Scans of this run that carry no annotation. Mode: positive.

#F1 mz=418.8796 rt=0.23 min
ProductMz, int %
80.946, 24
90.976, 35
96.921, 28
216.924, 73
222.873, 17
226.954, 26
232.897, 18
234.895, 19
323.024, 14
381.025, 100

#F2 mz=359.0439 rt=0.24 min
ProductMz, int %
134.016, 4
191.040, 4
199.990, 5
240.969, 4
241.018, 4
255.033, 4
269.051, 22
301.039, 9
315.053, 7
359.044, 100

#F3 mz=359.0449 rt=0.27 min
ProductMz, int %
199.993, 7
204.026, 2
255.033, 4
257.045, 2
269.047, 20
270.054, 4
301.038, 12
310.089, 2
315.052, 2
359.044, 100

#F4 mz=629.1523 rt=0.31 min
ProductMz, int %
315.083, 10
337.063, 100
338.066, 10
629.154, 7

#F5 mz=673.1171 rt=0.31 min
ProductMz, int %
293.101, 5
315.080, 68
316.089, 14
337.064, 77
359.043, 8
375.020, 8
381.025, 16
382.028, 6
571.544, 5
673.114, 100

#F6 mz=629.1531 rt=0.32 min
ProductMz, int %
204.024, 2
315.082, 13
337.063, 100
338.066, 10
339.063, 3
629.153, 11

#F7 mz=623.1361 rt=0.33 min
ProductMz, int %
243.066, 6
287.057, 10
331.048, 100
332.053, 14
349.057, 10
393.973, 9
477.988, 7
540.006, 23
558.018, 11
623.136, 40

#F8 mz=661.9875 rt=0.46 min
ProductMz, int %
315.081, 36
317.078, 11
375.019, 8
396.986, 11
424.003, 9
473.001, 8
539.999, 8
622.032, 100
628.138, 11
659.983, 14

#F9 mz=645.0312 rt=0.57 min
ProductMz, int %
161.027, 100
176.065, 63
240.960, 59
258.987, 55
315.080, 35
359.042, 41
405.963, 47
517.947, 45
566.893, 41
593.761, 43

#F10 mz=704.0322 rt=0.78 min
ProductMz, int %
561.908, 5
568.747, 3
603.740, 4
604.896, 4
643.959, 12
644.011, 100
645.015, 13
646.020, 5
665.969, 4
670.766, 3

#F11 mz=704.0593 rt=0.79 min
ProductMz, int %
140.065, 7
228.956, 5
538.773, 7
540.736, 5
644.015, 100
644.789, 5
645.017, 21
646.024, 11
687.709, 6
690.807, 6

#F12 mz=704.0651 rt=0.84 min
ProductMz, int %
294.873, 4
400.861, 4
414.904, 4
426.777, 3
526.836, 5
534.903, 4
600.738, 4
643.916, 11
644.012, 100
645.014, 28

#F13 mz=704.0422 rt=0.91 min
ProductMz, int %
127.015, 6
372.032, 6
580.311, 5
622.016, 6
644.010, 100
645.014, 23
645.884, 7
646.016, 20
655.870, 5
657.984, 5

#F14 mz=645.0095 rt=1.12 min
ProductMz, int %
132.985, 11
136.051, 12
158.963, 11
226.955, 12
412.865, 10
434.835, 11
462.796, 15
540.899, 10
546.810, 9
645.018, 100

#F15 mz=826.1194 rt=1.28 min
ProductMz, int %
183.994, 6
188.072, 15
205.098, 22
415.963, 6
455.493, 6
465.934, 5
621.951, 8
622.033, 100
623.031, 21
666.766, 6

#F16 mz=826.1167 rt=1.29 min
ProductMz, int %
135.000, 5
188.072, 6
205.099, 28
211.995, 5
334.039, 9
504.795, 6
558.015, 5
622.032, 100
623.038, 18
644.013, 5

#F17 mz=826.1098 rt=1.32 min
ProductMz, int %
188.075, 16
189.078, 11
203.053, 7
205.100, 32
249.060, 12
250.908, 7
494.977, 9
622.030, 100
623.030, 19
644.015, 12

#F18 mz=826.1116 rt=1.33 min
ProductMz, int %
188.071, 17
189.080, 9
205.101, 36
540.017, 11
622.029, 100
623.042, 20
624.030, 6
644.016, 5
740.341, 6
776.987, 6

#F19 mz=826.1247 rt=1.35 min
ProductMz, int %
188.070, 23
205.098, 13
249.060, 6
332.962, 4
415.976, 5
460.993, 4
622.031, 100
623.036, 20
643.963, 4
726.084, 4

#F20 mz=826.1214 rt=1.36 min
ProductMz, int %
188.069, 6
205.098, 37
206.101, 3
227.083, 3
572.909, 3
573.869, 3
622.029, 100
623.030, 19
644.030, 4
648.204, 4

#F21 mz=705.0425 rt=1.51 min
ProductMz, int %
384.837, 6
494.820, 5
602.825, 8
622.028, 7
644.009, 100
644.889, 9
644.966, 6
645.007, 24
645.063, 12
646.014, 11

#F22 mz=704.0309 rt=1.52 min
ProductMz, int %
83.020, 4
386.827, 4
538.002, 4
566.814, 4
576.395, 5
643.957, 10
644.014, 100
644.768, 4
645.018, 15
646.019, 6

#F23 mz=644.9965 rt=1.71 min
ProductMz, int %
226.950, 65
476.909, 56
502.901, 47
529.782, 100
560.003, 100
572.889, 65
602.996, 71

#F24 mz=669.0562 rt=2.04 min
ProductMz, int %
129.102, 17
205.097, 10
314.958, 10
347.314, 10
486.890, 8
559.824, 14
618.601, 8
622.032, 100
622.094, 8
623.045, 15

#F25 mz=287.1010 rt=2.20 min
ProductMz, int %
116.064, 7
123.051, 10
205.958, 6
222.915, 8
234.934, 7
242.076, 6
270.073, 11
270.090, 10
285.133, 6
287.104, 100

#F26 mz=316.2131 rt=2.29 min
ProductMz, int %
102.092, 100
123.118, 77
149.058, 65
174.916, 47
196.977, 82
238.098, 70
254.925, 42

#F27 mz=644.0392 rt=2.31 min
ProductMz, int %
175.091, 66
257.988, 61
309.871, 100
340.898, 68
458.875, 100
467.934, 68
471.961, 83
534.804, 54
542.211, 100
602.049, 78

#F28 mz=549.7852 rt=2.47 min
ProductMz, int %
159.092, 10
224.115, 9
234.101, 11
235.127, 9
339.131, 9
420.108, 10
435.178, 11
458.959, 12
492.007, 10
549.789, 100

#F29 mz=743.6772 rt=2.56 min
ProductMz, int %
171.114, 6
234.979, 6
240.131, 15
466.246, 6
497.195, 9
644.004, 14
680.346, 22
680.846, 13
737.999, 14
743.673, 100

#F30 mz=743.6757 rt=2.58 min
ProductMz, int %
240.134, 11
312.120, 11
497.197, 9
498.194, 8
680.345, 10
680.852, 10
737.668, 8
738.001, 8
740.282, 7
743.676, 100

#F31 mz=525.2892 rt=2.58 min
ProductMz, int %
135.002, 8
324.848, 8
351.054, 8
358.951, 10
428.796, 11
436.744, 6
475.887, 7
483.994, 6
508.968, 8
525.287, 100

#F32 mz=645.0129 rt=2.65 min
ProductMz, int %
83.019, 52
90.975, 44
388.945, 47
400.164, 53
540.962, 42
542.628, 61
543.821, 40
581.899, 81
634.201, 39
645.007, 100

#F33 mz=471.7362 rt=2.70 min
ProductMz, int %
132.105, 100
245.174, 60
294.135, 48
297.183, 52
300.021, 51
327.018, 46
356.989, 46
397.970, 49
398.200, 49
405.194, 59

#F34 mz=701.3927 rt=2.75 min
ProductMz, int %
83.023, 6
335.171, 6
432.950, 6
448.965, 6
543.950, 6
606.051, 8
643.890, 9
644.009, 100
645.001, 10
701.391, 26

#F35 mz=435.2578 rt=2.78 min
ProductMz, int %
113.060, 12
157.084, 10
163.031, 8
246.086, 9
338.867, 10
349.013, 5
405.447, 7
407.911, 8
433.239, 11
435.258, 100

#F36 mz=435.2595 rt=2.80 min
ProductMz, int %
137.089, 6
173.074, 6
263.078, 7
269.110, 10
308.967, 5
334.951, 6
417.087, 10
425.487, 8
433.249, 12
435.259, 100

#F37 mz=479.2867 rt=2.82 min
ProductMz, int %
222.994, 11
318.182, 9
386.039, 8
419.134, 7
421.466, 9
428.898, 7
437.008, 14
445.185, 8
461.116, 11
479.281, 100

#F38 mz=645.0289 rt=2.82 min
ProductMz, int %
270.981, 97
313.092, 86
386.347, 72
388.992, 72
495.856, 81
509.323, 92
518.812, 86
542.901, 81
598.087, 100
625.139, 94

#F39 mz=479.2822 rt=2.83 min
ProductMz, int %
140.075, 9
147.120, 16
153.068, 8
269.116, 8
289.126, 10
362.712, 9
370.920, 10
459.763, 12
477.258, 13
479.281, 100

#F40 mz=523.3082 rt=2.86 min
ProductMz, int %
80.952, 7
275.140, 7
281.046, 8
320.890, 8
410.398, 8
419.020, 10
445.140, 9
485.058, 9
497.132, 8
523.310, 100

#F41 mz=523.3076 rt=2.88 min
ProductMz, int %
83.023, 9
345.076, 5
346.072, 8
387.239, 5
420.926, 5
447.499, 7
472.125, 5
482.195, 6
521.288, 5
523.311, 100

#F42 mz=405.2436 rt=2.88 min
ProductMz, int %
190.928, 8
241.092, 6
255.118, 9
288.916, 8
301.024, 8
308.920, 6
317.031, 11
325.005, 8
333.953, 12
405.245, 100

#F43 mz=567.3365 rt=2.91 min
ProductMz, int %
188.921, 6
355.125, 8
369.174, 8
375.159, 6
401.990, 8
443.923, 9
447.467, 9
510.261, 6
565.335, 6
567.334, 100

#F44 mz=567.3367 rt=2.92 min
ProductMz, int %
254.967, 12
315.160, 9
389.231, 39
390.152, 8
396.265, 9
482.963, 8
528.847, 8
545.127, 11
565.225, 8
567.329, 100

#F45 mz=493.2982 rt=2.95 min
ProductMz, int %
197.142, 12
239.182, 24
285.182, 12
303.195, 38
321.193, 8
331.012, 10
381.465, 11
478.194, 9
490.713, 12
493.298, 100

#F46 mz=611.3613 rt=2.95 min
ProductMz, int %
148.992, 11
180.102, 8
260.141, 9
324.919, 9
332.948, 8
408.477, 10
540.077, 9
557.996, 9
609.360, 12
611.359, 100

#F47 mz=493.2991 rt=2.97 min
ProductMz, int %
111.090, 7
227.113, 13
227.139, 10
253.158, 8
257.187, 29
285.188, 16
321.207, 21
354.975, 8
358.891, 10
493.295, 100

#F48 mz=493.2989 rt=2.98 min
ProductMz, int %
148.939, 5
257.194, 7
285.185, 5
297.109, 6
303.189, 11
321.212, 10
387.923, 5
450.236, 5
491.277, 6
493.301, 100

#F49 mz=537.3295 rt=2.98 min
ProductMz, int %
231.108, 67
248.103, 100
275.969, 94
301.220, 78
314.037, 78
419.013, 70
432.882, 74
452.871, 72
462.990, 80
497.144, 70

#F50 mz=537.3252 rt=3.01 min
ProductMz, int %
277.062, 8
331.120, 8
364.948, 8
365.242, 8
418.907, 8
446.938, 10
460.916, 8
472.017, 15
521.886, 12
537.327, 100

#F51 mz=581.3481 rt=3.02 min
ProductMz, int %
102.066, 14
216.926, 11
337.099, 10
390.930, 10
415.253, 7
445.151, 8
484.507, 9
531.852, 8
542.972, 8
581.353, 100

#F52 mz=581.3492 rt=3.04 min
ProductMz, int %
151.018, 4
288.931, 3
306.946, 4
362.827, 3
464.181, 5
464.805, 4
490.599, 6
498.971, 3
548.898, 4
581.350, 100

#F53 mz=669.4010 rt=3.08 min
ProductMz, int %
339.961, 9
416.861, 9
417.092, 11
448.865, 9
567.326, 9
568.781, 9
575.276, 14
622.027, 39
666.356, 9
669.405, 100

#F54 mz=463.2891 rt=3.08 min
ProductMz, int %
159.029, 8
253.169, 9
287.709, 10
288.172, 12
322.993, 8
330.925, 8
359.042, 8
369.054, 9
461.262, 10
463.290, 100

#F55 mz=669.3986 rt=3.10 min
ProductMz, int %
244.856, 12
250.014, 11
475.558, 14
534.168, 13
573.935, 16
622.032, 24
622.070, 12
624.031, 13
667.393, 19
669.395, 100

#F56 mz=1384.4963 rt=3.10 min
ProductMz, int %
138.054, 70
168.068, 32
204.086, 100
274.097, 67
366.140, 51
367.145, 31
1336.980, 32
1342.839, 25
1374.355, 25
1381.760, 27

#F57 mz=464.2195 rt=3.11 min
ProductMz, int %
177.055, 12
288.159, 22
297.127, 13
298.127, 15
319.178, 9
332.175, 10
371.144, 14
404.204, 10
461.102, 10
464.217, 100

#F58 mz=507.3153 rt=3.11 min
ProductMz, int %
133.981, 10
202.101, 11
213.077, 11
289.363, 13
317.044, 13
318.971, 9
405.213, 11
405.454, 10
425.130, 9
507.311, 100

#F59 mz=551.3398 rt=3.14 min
ProductMz, int %
190.997, 5
219.179, 6
222.920, 6
350.052, 6
388.868, 5
389.291, 10
448.165, 5
466.993, 6
490.504, 9
551.338, 100

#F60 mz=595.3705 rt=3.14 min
ProductMz, int %
80.947, 11
234.128, 11
239.964, 10
364.078, 10
422.296, 9
446.850, 11
478.983, 8
587.284, 10
593.303, 8
595.365, 100

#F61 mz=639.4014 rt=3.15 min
ProductMz, int %
235.154, 8
348.982, 8
442.917, 8
468.269, 7
511.281, 9
573.039, 8
615.591, 10
619.807, 11
622.331, 7
639.401, 100

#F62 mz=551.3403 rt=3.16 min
ProductMz, int %
317.143, 10
353.350, 8
438.935, 12
449.894, 10
465.154, 12
471.022, 11
473.003, 10
548.528, 8
549.318, 22
551.341, 100

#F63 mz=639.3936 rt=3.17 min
ProductMz, int %
89.056, 4
294.923, 5
412.312, 5
444.796, 4
466.856, 4
489.182, 5
534.902, 4
547.306, 6
615.201, 4
639.393, 100

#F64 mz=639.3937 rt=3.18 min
ProductMz, int %
150.937, 3
216.926, 3
324.141, 4
485.684, 3
502.783, 3
521.171, 4
549.872, 2
619.415, 3
637.359, 3
639.392, 100

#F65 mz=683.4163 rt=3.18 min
ProductMz, int %
103.063, 8
130.064, 8
210.118, 9
255.066, 9
283.086, 10
406.797, 7
464.218, 8
587.245, 9
648.339, 7
683.416, 100

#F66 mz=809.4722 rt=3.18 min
ProductMz, int %
102.055, 54
120.082, 100
129.101, 58
136.075, 38
155.083, 29
159.094, 79
373.208, 26
588.306, 26
602.327, 32
800.028, 25

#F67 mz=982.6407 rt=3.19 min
ProductMz, int %
687.379, 27
786.423, 24
829.419, 28
979.758, 20
980.226, 20
980.426, 57
980.487, 45
980.553, 37
980.637, 100
980.933, 36

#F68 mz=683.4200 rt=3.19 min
ProductMz, int %
241.076, 5
460.281, 4
474.903, 5
488.963, 5
521.236, 5
537.287, 5
567.773, 7
600.845, 5
677.259, 9
683.417, 100

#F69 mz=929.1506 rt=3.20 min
ProductMz, int %
120.081, 58
129.102, 79
155.083, 41
226.154, 54
925.471, 46
926.204, 100
926.355, 63
926.398, 42
926.596, 63
926.740, 47

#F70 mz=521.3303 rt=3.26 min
ProductMz, int %
134.998, 5
146.960, 7
194.960, 10
273.115, 6
302.188, 8
350.215, 10
412.904, 11
420.803, 7
519.318, 6
521.334, 100

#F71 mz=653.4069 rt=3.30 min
ProductMz, int %
86.099, 8
120.081, 13
130.051, 8
236.166, 6
498.005, 7
499.123, 7
516.876, 7
646.100, 6
648.712, 7
653.408, 100

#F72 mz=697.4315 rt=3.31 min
ProductMz, int %
110.070, 3
213.162, 4
334.190, 4
416.678, 4
417.208, 6
453.262, 4
477.746, 4
578.535, 4
671.359, 4
697.433, 100

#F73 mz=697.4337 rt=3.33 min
ProductMz, int %
86.096, 17
238.136, 6
299.207, 6
570.446, 6
654.894, 6
655.480, 6
681.842, 6
686.656, 7
691.815, 9
697.442, 100

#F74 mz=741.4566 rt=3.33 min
ProductMz, int %
83.025, 9
129.103, 11
304.111, 7
492.764, 9
497.734, 9
635.354, 7
673.220, 14
712.403, 9
723.453, 8
741.460, 100

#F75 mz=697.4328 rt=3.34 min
ProductMz, int %
105.056, 7
141.104, 11
418.786, 7
584.221, 8
634.005, 7
648.776, 12
663.328, 7
690.025, 12
695.414, 15
697.436, 100

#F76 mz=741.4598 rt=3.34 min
ProductMz, int %
237.130, 12
251.174, 7
322.972, 6
414.854, 7
694.380, 7
705.326, 8
713.924, 9
738.333, 14
739.485, 7
741.462, 100

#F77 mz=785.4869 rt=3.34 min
ProductMz, int %
88.049, 11
160.096, 9
180.077, 9
241.080, 9
552.536, 12
609.096, 11
622.971, 10
720.375, 10
780.567, 19
785.493, 100

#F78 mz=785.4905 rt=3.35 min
ProductMz, int %
227.175, 8
321.173, 8
457.536, 8
516.218, 7
542.673, 7
593.311, 11
632.172, 8
674.690, 9
748.406, 12
785.489, 100

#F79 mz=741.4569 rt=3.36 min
ProductMz, int %
226.130, 8
381.214, 10
426.873, 12
431.731, 9
554.299, 9
585.839, 9
645.002, 9
645.312, 9
684.406, 9
741.459, 100

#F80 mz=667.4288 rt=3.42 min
ProductMz, int %
294.885, 12
315.138, 11
448.979, 10
509.982, 10
529.225, 10
579.863, 10
608.956, 10
622.033, 13
665.344, 18
667.427, 100

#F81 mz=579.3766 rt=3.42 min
ProductMz, int %
259.133, 12
280.123, 9
357.152, 9
399.259, 11
405.232, 10
405.733, 11
411.131, 10
420.126, 9
516.971, 13
579.369, 100

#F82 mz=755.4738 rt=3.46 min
ProductMz, int %
179.108, 4
244.945, 4
400.890, 4
415.064, 4
526.707, 5
533.087, 4
647.675, 5
696.781, 4
752.064, 4
755.474, 100

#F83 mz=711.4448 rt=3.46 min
ProductMz, int %
90.975, 6
461.885, 6
485.201, 5
493.261, 7
555.571, 5
611.002, 5
682.481, 5
686.773, 5
708.501, 6
711.449, 100

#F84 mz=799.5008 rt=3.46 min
ProductMz, int %
86.091, 9
186.131, 9
233.130, 9
346.961, 10
392.886, 9
434.258, 11
620.689, 12
635.217, 9
698.995, 11
799.504, 100

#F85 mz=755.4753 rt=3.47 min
ProductMz, int %
80.946, 6
384.098, 6
591.185, 6
655.205, 7
725.904, 7
730.347, 7
741.268, 6
744.598, 8
753.470, 6
755.479, 100

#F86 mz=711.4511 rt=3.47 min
ProductMz, int %
216.028, 7
257.125, 9
424.735, 8
495.003, 11
526.070, 8
561.219, 8
632.935, 9
637.914, 9
709.421, 14
711.451, 100

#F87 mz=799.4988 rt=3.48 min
ProductMz, int %
141.103, 7
269.108, 7
540.210, 6
678.728, 7
699.207, 7
739.973, 8
753.312, 6
754.934, 6
768.690, 6
799.497, 100

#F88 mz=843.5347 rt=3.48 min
ProductMz, int %
234.169, 8
242.883, 8
735.445, 9
787.405, 10
800.172, 13
818.617, 10
827.540, 10
836.971, 18
837.576, 17
843.522, 100

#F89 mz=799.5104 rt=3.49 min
ProductMz, int %
209.145, 16
217.082, 12
262.125, 12
358.158, 12
440.457, 13
504.894, 12
620.979, 15
782.974, 14
797.479, 21
799.505, 100

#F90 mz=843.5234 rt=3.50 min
ProductMz, int %
136.077, 13
216.922, 10
413.124, 10
667.378, 10
701.222, 10
775.362, 10
777.850, 10
814.049, 10
826.713, 18
843.526, 100

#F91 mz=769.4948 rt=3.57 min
ProductMz, int %
86.095, 6
120.082, 18
159.090, 10
456.138, 6
586.787, 6
727.761, 11
735.943, 9
749.629, 11
766.838, 14
769.493, 100

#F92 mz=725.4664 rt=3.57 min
ProductMz, int %
77.038, 9
159.090, 14
234.876, 12
333.207, 9
459.242, 9
611.681, 13
621.298, 9
682.234, 10
722.740, 10
725.467, 100

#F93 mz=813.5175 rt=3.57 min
ProductMz, int %
313.146, 9
762.716, 13
768.917, 15
771.898, 9
802.742, 16
805.835, 14
808.696, 11
810.481, 13
811.836, 11
813.521, 100

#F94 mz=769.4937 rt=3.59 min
ProductMz, int %
103.873, 15
159.089, 6
325.153, 6
606.142, 5
638.804, 7
676.357, 5
741.083, 6
748.926, 10
759.744, 10
769.491, 100

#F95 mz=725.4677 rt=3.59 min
ProductMz, int %
136.069, 6
159.096, 6
178.142, 7
255.120, 6
352.078, 6
465.257, 7
621.254, 6
655.587, 6
721.398, 8
725.461, 100

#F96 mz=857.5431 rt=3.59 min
ProductMz, int %
674.218, 13
759.687, 11
791.410, 14
818.060, 11
835.089, 11
851.486, 14
852.060, 15
854.687, 13
855.730, 11
857.542, 100

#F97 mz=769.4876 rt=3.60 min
ProductMz, int %
159.091, 9
170.061, 6
400.255, 7
578.812, 9
630.786, 7
654.324, 7
690.404, 7
706.201, 7
729.177, 11
769.495, 100

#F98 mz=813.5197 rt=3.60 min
ProductMz, int %
187.089, 8
194.127, 6
241.134, 12
338.150, 7
600.803, 6
610.328, 7
633.471, 8
804.529, 10
805.783, 10
813.519, 100

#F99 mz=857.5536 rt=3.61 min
ProductMz, int %
120.083, 13
171.078, 18
217.089, 13
226.123, 13
313.146, 13
725.947, 14
828.222, 24
840.536, 13
844.920, 14
857.542, 100

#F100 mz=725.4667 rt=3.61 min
ProductMz, int %
217.098, 6
286.117, 8
307.684, 8
363.225, 7
555.168, 7
566.528, 9
643.991, 7
706.313, 8
723.432, 7
725.464, 100

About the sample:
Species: Homo sapiens
Instrument: maXis
Preparation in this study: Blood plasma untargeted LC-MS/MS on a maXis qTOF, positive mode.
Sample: time: 360 min after dosing; material: blood plasma; clinical group: before antibiotics; treatment: probe drugs (omeprazole, dextromethorphan, caffeine, midazolam); method: LC-MS/MS positive mode maXis
Title: INN - Drug Metabolism Blood
